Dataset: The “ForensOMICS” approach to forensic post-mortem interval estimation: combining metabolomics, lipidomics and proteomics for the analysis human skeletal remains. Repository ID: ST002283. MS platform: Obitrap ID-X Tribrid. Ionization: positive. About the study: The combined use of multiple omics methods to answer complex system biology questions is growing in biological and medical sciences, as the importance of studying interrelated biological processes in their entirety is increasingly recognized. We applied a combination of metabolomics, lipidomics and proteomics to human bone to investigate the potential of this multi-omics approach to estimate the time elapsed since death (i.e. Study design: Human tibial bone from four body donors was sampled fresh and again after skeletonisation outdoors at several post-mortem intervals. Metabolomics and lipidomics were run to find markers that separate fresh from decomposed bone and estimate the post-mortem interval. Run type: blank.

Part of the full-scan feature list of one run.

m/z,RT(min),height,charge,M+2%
628.463,14.27,1.2e6,1,27
408.369,14.27,1.2e6,1,-
772.614,14.27,1.2e6,1,-
814.576,14.27,1.1e6,-,-
664.460,14.27,1.1e6,-,-
1124.823,14.27,1.1e6,1,31
822.072,14.27,1.1e6,-,-
878.640,14.27,1.1e6,-,-
876.661,14.27,1.0e6,1,-
728.588,14.27,9.7e5,1,-
1008.739,14.27,9.6e5,1,-
1168.849,14.27,9.6e5,1,20
836.588,14.27,9.2e5,-,-
832.635,14.27,9.2e5,1,-
964.714,14.27,8.9e5,1,-
1212.875,14.27,8.6e5,1,34
705.012,14.27,8.4e5,-,-
920.687,14.27,8.4e5,1,-
532.385,14.27,8.2e5,-,-
1052.765,14.27,8.2e5,1,-
432.281,14.27,8.0e5,-,-
576.411,14.27,7.9e5,1,-
716.515,14.27,7.8e5,1,27
1096.792,14.27,7.8e5,1,30
716.552,14.27,7.6e5,1,-
820.599,14.27,7.5e5,-,-
773.537,14.27,7.1e5,-,-
421.353,14.27,7.1e5,-,-
844.084,14.27,6.9e5,-,-
901.624,14.27,6.8e5,-,-
788.609,14.27,6.7e5,1,-
642.479,14.27,6.2e5,-,-
760.541,14.27,6.1e5,-,-
744.583,14.27,6.0e5,1,-
760.578,14.27,5.9e5,1,-
1140.818,14.27,5.9e5,1,-
620.437,14.27,5.8e5,1,-
554.426,14.27,5.7e5,-,-
510.400,14.27,5.7e5,1,-
1228.870,14.27,5.7e5,1,-
640.536,14.27,5.6e5,1,-
771.051,14.27,5.6e5,-,-
407.337,14.27,5.5e5,-,-
908.863,14.28,9.7e5,-,-
756.535,14.28,7.6e5,-,-
